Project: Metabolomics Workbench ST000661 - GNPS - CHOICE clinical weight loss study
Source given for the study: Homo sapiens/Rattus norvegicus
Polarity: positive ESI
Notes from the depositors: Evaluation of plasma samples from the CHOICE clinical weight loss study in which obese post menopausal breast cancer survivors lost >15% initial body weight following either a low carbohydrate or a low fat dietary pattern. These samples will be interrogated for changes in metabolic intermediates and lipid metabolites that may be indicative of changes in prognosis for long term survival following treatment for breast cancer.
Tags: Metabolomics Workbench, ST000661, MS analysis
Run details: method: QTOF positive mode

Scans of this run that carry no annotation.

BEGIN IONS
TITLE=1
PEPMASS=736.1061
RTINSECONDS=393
184.0734 100
185.0764 18
125.0003 5
86.0981 3
733.2367 2
END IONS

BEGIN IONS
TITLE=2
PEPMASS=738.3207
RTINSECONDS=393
184.0722 100
186.0757 45
185.0748 37
735.5770 14
187.0772 13
125.0008 7
735.6115 6
86.0977 3
END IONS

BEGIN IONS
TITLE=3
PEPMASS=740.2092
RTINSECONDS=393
599.5125 100
184.0772 15
185.0816 12
187.0770 4
END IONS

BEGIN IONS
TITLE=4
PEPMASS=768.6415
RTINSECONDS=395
184.0735 100
627.5258 29
766.1432 7
125.0001 4
626.5200 3
625.5173 2
86.0985 2
482.3562 1
END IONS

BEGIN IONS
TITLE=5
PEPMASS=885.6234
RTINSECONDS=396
885.6168 100
184.0718 11
184.0872 4
760.5793 2
548.4818 2
END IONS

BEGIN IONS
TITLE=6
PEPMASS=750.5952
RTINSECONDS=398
609.5302 100
387.2896 41
389.3060 36
601.5187 22
364.2583 16
362.2476 14
451.3000 13
184.0731 13
390.2799 13
387.3156 10
453.3181 8
363.2878 8
386.2863 8
512.3214 7
361.2813 7
364.2756 6
453.3553 5
603.5197 5
385.2820 5
388.2772 5
510.2896 4
388.2587 3
129.0503 3
147.1164 3
185.1389 3
159.1147 2
149.1391 2
561.4807 2
END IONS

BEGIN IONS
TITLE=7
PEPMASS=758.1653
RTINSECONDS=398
184.0732 100
125.0004 5
185.0811 2
86.0976 2
739.6181 1
END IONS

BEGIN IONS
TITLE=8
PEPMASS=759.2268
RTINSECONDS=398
184.0738 100
185.0769 8
124.9995 6
734.5762 5
263.2826 2
86.1021 2
END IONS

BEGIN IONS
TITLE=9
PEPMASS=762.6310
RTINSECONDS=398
184.0741 100
185.0768 45
186.0780 20
760.1724 9
125.0005 5
86.0995 2
END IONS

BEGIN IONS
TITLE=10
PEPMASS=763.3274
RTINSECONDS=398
184.0739 100
185.0766 34
186.0786 19
125.0007 6
761.5743 3
761.1492 2
166.0655 2
498.3439 2
760.2117 2
86.0993 2
END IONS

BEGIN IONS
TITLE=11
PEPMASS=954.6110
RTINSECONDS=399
760.5844 100
954.6127 19
184.0739 13
758.1893 1
END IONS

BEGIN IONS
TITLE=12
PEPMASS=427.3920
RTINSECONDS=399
427.3895 100
409.3903 31
149.1315 11
175.1511 11
107.0912 9
147.1152 9
135.1182 8
161.1369 7
241.2048 5
191.1823 5
137.1302 4
121.0985 4
229.1916 4
259.2403 2
189.1636 2
END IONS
